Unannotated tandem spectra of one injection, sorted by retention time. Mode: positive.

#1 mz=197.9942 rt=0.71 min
- top [70-100%]: 174.9748
- high [30-70%]: 176.0189 / 176.9713
- mid [10-30%]: 121.0286 / 128.0225 / 155.1213 / 167.0043 / 170.9636 / 175.9728 / 181.9877 / 194.9795 / 196.0773
- low [0-10%]: 125.0082 / 133.9617 / 138.0464 / 153.1299 / 157.9992 / 162.0134 / 162.0363 / 172.0064 / 178.9353 / 193.9679

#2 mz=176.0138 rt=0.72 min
- top [70-100%]: 125.0096 / 158.0094 / 158.9702
- high [30-70%]: 84.9613 / 93.9629 / 96.9435 / 101.0229 / 102.9712 / 106.0240 / 106.9898 / 128.0179 / 149.1344 / 170.9613
- mid [10-30%]: 123.9793 / 152.9970 / 156.9636 / 160.0754 / 176.0167

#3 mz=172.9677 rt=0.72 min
- top [70-100%]: 162.0374 / 171.0415
- high [30-70%]: 84.9596 / 131.0129 / 143.9984 / 171.0098
- mid [10-30%]: 110.9730 / 125.9829 / 133.9707 / 137.0288 / 149.9352 / 156.9426 / 159.0013 / 172.9668

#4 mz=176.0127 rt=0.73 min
- top [70-100%]: 158.0043 / 176.0154
- high [30-70%]: 84.9599 / 125.0025
- mid [10-30%]: 96.9149 / 106.9934 / 128.9490 / 141.9581 / 142.9969 / 148.0202 / 152.9461 / 154.0577 / 158.9689 / 171.0426
- low [0-10%]: 151.9410 / 153.0117 / 159.0630

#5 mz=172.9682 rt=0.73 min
- top [70-100%]: 171.0434
- high [30-70%]: 143.9936 / 150.0170
- mid [10-30%]: 84.9640 / 97.0276 / 115.0355 / 119.0197 / 128.0257 / 143.0087 / 153.9598 / 154.9697 / 156.9657 / 162.0353 / 162.0527 / 167.9485
- low [0-10%]: 144.9839

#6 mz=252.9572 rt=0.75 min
- top [70-100%]: 234.9509
- mid [10-30%]: 136.0467 / 136.0589 / 174.0042 / 183.0376 / 183.9079 / 198.9173 / 212.9636 / 216.9312 / 228.9424
- low [0-10%]: 156.9712 / 177.0170 / 191.0769 / 192.0785 / 192.9712 / 201.9333 / 213.9171 / 213.9676 / 217.0545 / 217.9450 / 219.1620 / 223.9176 / 225.9967 / 231.9130 / 232.0519 / 235.9426 / 236.9281 / 246.1263

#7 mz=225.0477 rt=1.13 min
- top [70-100%]: 159.9688 / 182.9812 / 184.9706
- high [30-70%]: 121.0300 / 141.9572 / 146.0603 / 174.9883 / 183.0328 / 184.0081 / 207.9920 / 214.0391
- mid [10-30%]: 105.0349 / 128.9810 / 147.0608 / 154.0352 / 160.9690 / 161.9364 / 162.0111 / 170.9954 / 177.0503 / 181.1002 / 183.0872 / 190.0634 / 200.9905 / 202.0135 / 202.9684 / 203.9551 / 223.0069

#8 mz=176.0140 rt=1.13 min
- top [70-100%]: 156.9620
- high [30-70%]: 84.9596 / 97.0091 / 115.0333 / 119.0515 / 125.0037 / 130.9657 / 147.9906 / 158.0019
- mid [10-30%]: 111.0790 / 133.9233 / 176.0166

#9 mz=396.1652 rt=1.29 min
- top [70-100%]: 234.1138
- high [30-70%]: 396.1688
- mid [10-30%]: 189.0814 / 190.0866 / 232.0944 / 235.1172 / 394.1514
- low [0-10%]: 147.0395 / 175.0646 / 203.0464 / 216.0976 / 233.0991 / 354.8844 / 371.0832 / 394.1120

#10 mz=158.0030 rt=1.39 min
- top [70-100%]: 106.9879
- high [30-70%]: 125.0031 / 158.0013
- mid [10-30%]: 74.9211 / 78.9599 / 90.9483 / 106.9630 / 129.0259 / 133.9798 / 142.9957
- low [0-10%]: 153.9449 / 156.1348

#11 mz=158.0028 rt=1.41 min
- top [70-100%]: 125.0015
- high [30-70%]: 106.9930 / 133.9810 / 158.0030
- mid [10-30%]: 97.0062 / 99.0345 / 133.9565 / 134.9753 / 134.9868 / 142.9838 / 146.9568
- low [0-10%]: 78.9981 / 105.9569 / 116.9774 / 152.9558

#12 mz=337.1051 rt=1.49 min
- top [70-100%]: 147.0440 / 337.1040
- mid [10-30%]: 148.0484
- low [0-10%]: 109.0292 / 142.9994 / 165.0485 / 179.0555 / 179.1096 / 199.1099 / 219.0082 / 252.0906 / 261.0794 / 266.9058 / 276.9139 / 291.0469 / 294.9119 / 299.0843 / 301.0699 / 313.7229 / 315.0512 / 318.0645 / 335.1796

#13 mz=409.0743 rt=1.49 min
- top [70-100%]: 409.0759
- high [30-70%]: 177.0566
- mid [10-30%]: 136.0553 / 145.0268 / 147.0426 / 178.0468 / 199.0321 / 233.0217 / 289.0908 / 335.0699
- low [0-10%]: 146.0594 / 163.0609 / 179.0670 / 182.9373 / 188.0966 / 193.1230 / 221.9363 / 244.0284 / 257.0531 / 288.9534 / 305.0454 / 314.8780 / 327.9861 / 332.1321 / 340.4156 / 375.9146 / 385.1552 / 389.0968

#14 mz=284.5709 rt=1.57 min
- top [70-100%]: 163.0378
- high [30-70%]: 273.0641
- mid [10-30%]: 98.9731 / 111.0431 / 134.9969 / 143.0036 / 155.0088 / 164.0447 / 165.0607 / 185.0130 / 187.1652 / 201.0077 / 206.9325 / 223.0146 / 241.0545 / 245.0727 / 264.0549 / 273.2530
- low [0-10%]: 115.0378 / 135.0848 / 142.9740 / 185.0359 / 191.0262 / 205.0362 / 210.9745 / 221.0372 / 229.0047 / 265.1242

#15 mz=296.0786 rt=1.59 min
- top [70-100%]: 105.0337 / 163.0366
- high [30-70%]: 273.0590
- mid [10-30%]: 97.0212 / 112.9870 / 123.0453 / 147.0482 / 147.0755 / 166.0855 / 175.1196 / 184.0665 / 203.9091 / 227.0399 / 231.0553 / 237.0027 / 250.0634 / 264.0634 / 270.0273 / 273.9852 / 283.0708 / 285.0773
- low [0-10%]: 83.0488 / 207.0693 / 210.9782 / 231.0978 / 233.9797 / 237.0251 / 279.0157

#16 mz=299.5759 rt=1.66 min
- top [70-100%]: 193.0508 / 279.0624
- mid [10-30%]: 97.0261 / 206.0314 / 250.9660 / 270.0572 / 297.0610
- low [0-10%]: 128.9918 / 146.0442 / 146.9672 / 176.9780 / 194.0513 / 199.9963 / 205.0185 / 214.0294 / 215.0403 / 219.0261 / 224.0103 / 231.1175 / 233.9800 / 237.0259 / 251.9958 / 267.9660 / 275.0245 / 278.9957 / 280.0606 / 286.0501 / 297.8614

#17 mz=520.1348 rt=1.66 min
- top [70-100%]: 193.0496 / 520.1351
- mid [10-30%]: 215.0337 / 331.0987 / 355.1021
- low [0-10%]: 85.0286 / 133.0283 / 143.0023 / 194.0506 / 201.0093 / 219.0191 / 237.0292 / 279.0629 / 309.0269 / 321.0279 / 335.0458 / 356.1083 / 411.0625 / 501.1637

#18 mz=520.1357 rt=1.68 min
- top [70-100%]: 193.0494
- high [30-70%]: 355.0980 / 520.1350
- mid [10-30%]: 194.0555 / 331.0980 / 356.1087
- low [0-10%]: 83.0476 / 129.0514 / 133.0317 / 145.0297 / 177.0098 / 177.0547 / 178.0274 / 193.0153 / 193.1104 / 215.0324 / 229.9219 / 249.0313 / 279.0613 / 381.0547 / 393.0296 / 452.1109 / 458.8254 / 459.0557 / 480.2086 / 498.4319 / 507.4797 / 507.5066

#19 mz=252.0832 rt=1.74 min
- top [70-100%]: 134.0445
- high [30-70%]: 88.0411 / 91.0536 / 234.0726
- mid [10-30%]: 116.0318 / 206.0854
- low [0-10%]: 97.0263 / 134.0090 / 136.9307 / 151.9785 / 157.0176 / 173.9886 / 174.9821 / 177.0564 / 178.1633 / 182.0471 / 185.0231 / 188.0585 / 195.7656 / 202.9699 / 209.0633 / 216.9322 / 217.9390 / 229.1300 / 231.0673 / 232.0522 / 233.1062 / 243.0766

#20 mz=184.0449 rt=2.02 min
- top [70-100%]: 159.9689
- high [30-70%]: 113.9636 / 133.9776
- mid [10-30%]: 84.9599 / 97.9709 / 129.9579 / 142.9841 / 161.0314 / 170.0445 / 172.9668 / 177.9744
- low [0-10%]: 133.9378 / 141.9543 / 160.9866 / 171.7926 / 174.9853 / 178.9819 / 179.9900

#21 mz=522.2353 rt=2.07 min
- top [70-100%]: 522.2333
- high [30-70%]: 209.1541 / 223.0955 / 227.1642
- mid [10-30%]: 121.0273 / 121.0650 / 138.0930 / 191.1420 / 207.0690 / 210.1545 / 385.1541 / 389.2141 / 507.4971 / 507.9946
- low [0-10%]: 85.0652 / 99.0835 / 149.0962 / 173.1360 / 224.0957 / 225.1029 / 228.1624 / 229.1744 / 367.1362 / 369.1260 / 386.1542 / 498.4967 / 498.9914 / 507.4194

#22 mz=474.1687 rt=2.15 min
- top [70-100%]: 185.0979 / 430.1776 / 474.1685
- high [30-70%]: 186.1031
- mid [10-30%]: 126.0235 / 127.0313 / 203.0708 / 431.1846
- low [0-10%]: 175.0393 / 187.0957 / 223.0545 / 230.0929 / 245.0816 / 432.1802

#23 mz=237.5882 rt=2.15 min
- top [70-100%]: 203.0694
- high [30-70%]: 186.1069 / 230.0956
- mid [10-30%]: 127.0331 / 175.0381 / 204.0723
- low [0-10%]: 176.0398 / 187.0397 / 231.0977 / 232.0939

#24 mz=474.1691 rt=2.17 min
- top [70-100%]: 185.0985 / 430.1800 / 474.1690
- mid [10-30%]: 126.0252 / 127.0329 / 186.1033 / 203.0709 / 431.1806
- low [0-10%]: 170.0748 / 175.0372 / 177.0531 / 230.0963 / 245.0846

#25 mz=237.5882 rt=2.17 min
- top [70-100%]: 203.0705
- high [30-70%]: 230.0948
- mid [10-30%]: 127.0324 / 175.0377 / 186.1054 / 204.0704
- low [0-10%]: 128.0359 / 131.0476 / 141.0691 / 187.0161 / 187.0419 / 187.1123 / 203.0272 / 207.0760 / 213.0603 / 214.0115 / 218.9233 / 227.0200

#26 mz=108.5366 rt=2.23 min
- top [70-100%]: 96.0104
- high [30-70%]: 87.0046
- mid [10-30%]: 90.9294 / 94.0125 / 99.9463 / 100.0014

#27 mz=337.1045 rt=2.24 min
- top [70-100%]: 337.1049
- mid [10-30%]: 212.1084
- low [0-10%]: 121.0990 / 144.0777 / 162.0871 / 165.0664 / 184.0721 / 188.0720 / 212.1303 / 219.0905 / 220.0688 / 229.0825 / 229.9833 / 230.0985 / 242.1248 / 258.8982 / 270.9447 / 282.1498 / 284.0685 / 285.0978 / 295.0844 / 299.1194 / 308.0992 / 309.8955 / 317.8921 / 317.9374 / 330.9346 / 334.4038

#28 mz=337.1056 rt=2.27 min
- top [70-100%]: 337.1036
- mid [10-30%]: 294.9188
- low [0-10%]: 105.0435 / 142.0626 / 151.0670 / 174.0502 / 178.0321 / 183.0670 / 185.0617 / 192.0818 / 200.9446 / 203.0205 / 212.0896 / 214.1309 / 215.1092 / 216.1277 / 225.9739 / 230.1227 / 231.0864 / 235.0074 / 237.1261 / 238.0978 / 264.1548 / 278.9073 / 290.2180 / 291.8989 / 318.1628 / 318.1836

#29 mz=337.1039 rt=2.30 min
- top [70-100%]: 337.1039
- mid [10-30%]: 232.1367
- low [0-10%]: 131.0863 / 149.0623 / 158.0597 / 165.0529 / 172.0711 / 181.0871 / 188.0249 / 199.1056 / 200.0446 / 212.0940 / 214.0970 / 214.1172 / 223.9456 / 246.1123 / 257.0961 / 258.8951 / 276.9034 / 282.1060 / 282.1530 / 284.1285 / 291.0714 / 314.9955 / 317.0707 / 318.2024 / 320.0097 / 322.0887

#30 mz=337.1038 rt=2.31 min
- top [70-100%]: 337.1063
- mid [10-30%]: 307.0761
- low [0-10%]: 115.0328 / 136.0360 / 171.0780 / 179.9405 / 181.0278 / 183.0585 / 184.0450 / 187.0768 / 200.1137 / 205.0050 / 207.0385 / 207.0621 / 212.1063 / 214.1167 / 223.0556 / 229.0905 / 232.1329 / 291.0949 / 294.9144 / 295.1710 / 302.1889 / 312.9104 / 312.9331 / 321.1061 / 331.1955 / 333.8925

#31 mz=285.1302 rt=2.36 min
- top [70-100%]: 285.1314
- low [0-10%]: 85.0294 / 97.0692 / 99.9868 / 108.0870 / 131.0486 / 165.0928 / 171.0671 / 179.1454 / 186.0561 / 200.9254 / 201.1649 / 226.9415 / 227.0533 / 231.0644 / 234.9536 / 237.1033 / 244.9366 / 245.0334 / 246.0855 / 261.0637 / 262.0139 / 263.8985 / 264.0800 / 267.1098 / 269.9103 / 270.9221 / 271.0594

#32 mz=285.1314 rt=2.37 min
- top [70-100%]: 285.1321
- mid [10-30%]: 220.0490
- low [0-10%]: 85.0262 / 160.0759 / 182.0578 / 205.9509 / 207.0786 / 210.0587 / 219.9678 / 227.2601 / 234.9519 / 239.1332 / 242.0890 / 245.9420 / 247.0181 / 248.0193 / 252.0558 / 252.9551 / 258.0817 / 260.9178 / 261.0498 / 261.8926 / 264.0889 / 265.2480 / 265.9614 / 275.0730 / 283.0548 / 283.2819

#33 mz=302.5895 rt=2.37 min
- top [70-100%]: 105.0344 / 224.1081 / 280.0651 / 298.0762
- high [30-70%]: 116.9849 / 155.0276 / 200.0446 / 219.0208 / 220.0541 / 259.0978 / 279.0391 / 283.0806
- mid [10-30%]: 83.0495 / 87.0435 / 118.0662 / 161.0081 / 182.0440 / 187.9754 / 196.9515 / 203.0681 / 229.0479 / 246.1123 / 261.0298 / 263.9048 / 267.1837 / 267.8242 / 275.0983 / 301.0617

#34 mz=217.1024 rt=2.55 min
- top [70-100%]: 121.0653 / 134.0602
- mid [10-30%]: 122.0668 / 217.1048
- low [0-10%]: 93.0699 / 117.0227 / 121.0429 / 170.0413 / 195.0508 / 207.0391 / 209.0924

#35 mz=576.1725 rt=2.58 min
- top [70-100%]: 207.0647
- high [30-70%]: 208.0620 / 576.1768
- mid [10-30%]: 85.0281 / 147.0428 / 193.0344 / 251.0609 / 349.1376 / 352.1079 / 368.1172 / 449.1569 / 533.1832
- low [0-10%]: 117.0717 / 132.0285 / 192.9859 / 194.0452 / 201.0128 / 204.0665 / 206.0961 / 210.0690 / 223.1303 / 249.1116 / 329.1427 / 371.1640 / 383.3766 / 454.6897 / 515.3248 / 537.3000

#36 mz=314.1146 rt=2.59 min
- top [70-100%]: 149.0592
- mid [10-30%]: 106.0165 / 151.0288 / 170.9870 / 181.0673 / 183.0627 / 186.0058 / 186.0374 / 203.1084 / 206.0795 / 211.0799 / 214.0455 / 214.0920 / 216.1187 / 217.0781 / 226.2376 / 229.0821 / 233.0157 / 266.0635 / 274.0983 / 282.0620 / 291.1163 / 293.1399 / 294.1103 / 294.9083 / 296.0668 / 301.0466 / 312.0541

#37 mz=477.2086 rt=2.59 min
- top [70-100%]: 183.1142
- high [30-70%]: 227.0925 / 228.0935 / 477.2101
- mid [10-30%]: 103.0366 / 133.0480 / 165.0973 / 172.0536 / 209.0747 / 209.1492 / 226.0877 / 229.0997 / 273.0597 / 308.9076 / 341.0965 / 351.2419 / 432.9021 / 438.3151 / 459.1879 / 465.5239
- low [0-10%]: 97.0273 / 176.0392 / 258.0211 / 318.1027 / 342.2032 / 360.1074 / 409.1215 / 474.1586

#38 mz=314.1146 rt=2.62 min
- top [70-100%]: 149.0587
- mid [10-30%]: 213.0820 / 281.9330 / 307.0562
- low [0-10%]: 84.9600 / 95.0882 / 123.0430 / 150.8318 / 175.0370 / 188.0899 / 194.0416 / 205.0330 / 216.9754 / 223.1538 / 237.0178 / 240.1422 / 245.0325 / 267.0403 / 290.0312 / 295.1007 / 295.9214 / 297.0441 / 297.1124 / 300.1285 / 302.0995 / 303.0491 / 304.1017 / 308.9196

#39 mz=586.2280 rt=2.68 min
- top [70-100%]: 380.1697 / 586.2266
- high [30-70%]: 175.0375 / 207.0630
- mid [10-30%]: 174.0885 / 200.1075 / 218.1151
- low [0-10%]: 101.0592 / 109.0225 / 158.9982 / 176.0352 / 214.1043 / 215.9846 / 227.0871 / 281.1524 / 287.8967 / 305.2540 / 316.1393 / 331.2394 / 337.0970 / 380.0713 / 381.1645 / 388.0597 / 458.9298 / 468.8090 / 497.0387 / 499.1728 / 522.9568

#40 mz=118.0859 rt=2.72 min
- top [70-100%]: 118.0855
- mid [10-30%]: 76.9228

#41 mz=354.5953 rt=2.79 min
- top [70-100%]: 343.0856
- high [30-70%]: 303.0899 / 325.0758
- mid [10-30%]: 85.0275 / 153.0175 / 177.0094 / 178.0584 / 261.0476 / 304.0963 / 326.0887 / 334.0816 / 344.0904
- low [0-10%]: 101.0602 / 122.0614 / 147.0672 / 170.9893 / 175.0429 / 177.0537 / 179.0352 / 231.0610 / 237.0283 / 251.0805 / 259.0449 / 265.0943 / 301.0696 / 311.8851 / 334.0516 / 335.0797

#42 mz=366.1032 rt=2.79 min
- top [70-100%]: 343.0867
- high [30-70%]: 153.0189 / 303.0854 / 325.0777 / 334.0807
- mid [10-30%]: 177.0546 / 207.0651 / 237.0267
- low [0-10%]: 119.0514 / 161.0126 / 175.0364 / 178.0612 / 182.9943 / 201.0043 / 203.0209 / 219.0171 / 252.0374 / 253.0542 / 261.0523 / 301.0652 / 303.0479 / 304.0898 / 333.0702 / 342.0804 / 344.0252 / 344.0876 / 345.0903 / 359.0437

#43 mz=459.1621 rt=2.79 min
- top [70-100%]: 459.1614
- mid [10-30%]: 223.0602 / 232.0682
- low [0-10%]: 93.0691 / 105.0173 / 153.0600 / 177.0504 / 207.0651 / 213.0717 / 229.0751 / 233.0731 / 250.9794 / 276.9727 / 284.0902 / 297.0775 / 341.0270 / 343.1335 / 361.0027 / 363.1489 / 364.4348 / 377.0454 / 379.1215 / 396.0715 / 403.1549 / 436.3291 / 439.1120 / 446.1165 / 448.1253

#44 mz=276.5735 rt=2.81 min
- top [70-100%]: 207.0648
- high [30-70%]: 175.0382 / 203.0231 / 256.0594
- mid [10-30%]: 119.0490 / 124.9911 / 143.0003 / 158.9983 / 161.0129 / 177.0071 / 179.0222 / 208.0692 / 221.0339 / 222.0462 / 234.9520 / 263.0430 / 265.0656
- low [0-10%]: 116.9843 / 146.0377 / 147.0448 / 176.0431 / 179.0699 / 185.0102 / 201.0115 / 201.0435 / 213.0456 / 231.0526 / 252.9619

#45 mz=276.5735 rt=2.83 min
- top [70-100%]: 207.0646
- high [30-70%]: 175.0392 / 203.0226 / 222.0475 / 256.0610
- mid [10-30%]: 143.0003 / 208.0677 / 213.0432 / 221.0335 / 231.0529 / 234.9494 / 242.0626 / 252.9634 / 265.0595
- low [0-10%]: 98.9754 / 119.0494 / 124.9916 / 147.0473 / 161.0091 / 179.0703 / 189.0033 / 203.0683 / 204.0167 / 216.9410 / 219.0124 / 223.0490 / 236.9571 / 263.0449

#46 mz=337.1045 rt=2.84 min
- top [70-100%]: 337.1056
- mid [10-30%]: 312.9279
- low [0-10%]: 123.1161 / 127.0415 / 146.9757 / 186.0985 / 190.9954 / 195.0405 / 223.9441 / 235.0891 / 235.1388 / 245.2453 / 250.0224 / 271.0947 / 272.8813 / 276.9119 / 278.9310 / 289.1443 / 290.8668 / 291.9278 / 294.9194 / 296.0729 / 299.0836 / 305.0931 / 314.0544 / 328.0436 / 330.9484 / 330.9944

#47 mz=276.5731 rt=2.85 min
- top [70-100%]: 234.9500
- high [30-70%]: 207.0666
- mid [10-30%]: 143.0008 / 147.0426 / 179.0256 / 198.9590 / 203.0262 / 216.9709 / 222.0481 / 235.9508 / 252.9645 / 256.0705 / 257.9672
- low [0-10%]: 119.9906 / 152.9492 / 174.0404 / 198.9277 / 203.0868 / 219.0643 / 228.9707 / 229.9879 / 236.9346 / 246.0460 / 252.8808 / 258.1380 / 263.0421 / 265.9247 / 266.0956

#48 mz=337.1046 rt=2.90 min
- top [70-100%]: 337.1042
- mid [10-30%]: 294.9158 / 312.9297
- low [0-10%]: 95.0124 / 138.0623 / 159.1181 / 202.1269 / 207.0611 / 212.1098 / 242.1001 / 249.0169 / 250.0701 / 262.0664 / 280.1069 / 283.1469 / 290.8856 / 296.1223 / 297.0656 / 304.1368 / 308.2337 / 310.0516 / 312.0233 / 312.9067 / 313.0632 / 313.1370 / 315.8849 / 319.3058 / 331.2203

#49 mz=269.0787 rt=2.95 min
- top [70-100%]: 269.0811
- high [30-70%]: 176.0801
- mid [10-30%]: 186.0275 / 198.9564 / 213.0861
- low [0-10%]: 112.0817 / 134.9898 / 160.9991 / 161.0553 / 162.9109 / 177.0538 / 179.0070 / 183.0366 / 191.0776 / 193.0802 / 197.9254 / 209.0493 / 209.0849 / 224.0781 / 226.0491 / 227.0119 / 232.0651 / 240.0126 / 243.0029 / 243.1062 / 247.0099 / 264.0532 / 265.0239

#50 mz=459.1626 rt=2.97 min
- top [70-100%]: 459.1627
- mid [10-30%]: 232.0703
- low [0-10%]: 107.0504 / 122.0329 / 149.0619 / 157.1048 / 161.1335 / 203.0695 / 206.0908 / 209.0569 / 217.0484 / 217.0832 / 221.0771 / 232.0175 / 233.0738 / 247.9428 / 249.0708 / 258.0456 / 272.0230 / 300.9109 / 301.0380 / 301.0625 / 323.1010 / 359.1089 / 375.0738 / 418.1147 / 457.1505 / 457.2024

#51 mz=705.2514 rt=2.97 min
- top [70-100%]: 459.1640
- mid [10-30%]: 232.0693 / 460.1661
- low [0-10%]: 133.0298 / 147.0427 / 233.0757 / 269.0755 / 299.0679 / 310.0277 / 337.0709 / 395.6550 / 462.1679 / 489.1909 / 510.7937 / 583.0981 / 702.2326

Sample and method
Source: Citrus sinensis
MS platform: maXis 4G
Preparation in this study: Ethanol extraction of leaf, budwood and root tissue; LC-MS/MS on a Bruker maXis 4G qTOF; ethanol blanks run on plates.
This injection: health: Survivor; setting: orchard grove; extract: ethanol; disease rating: 1; genotype: rootstock Swingle; material: Roots; strain: Hamlin scion
Study: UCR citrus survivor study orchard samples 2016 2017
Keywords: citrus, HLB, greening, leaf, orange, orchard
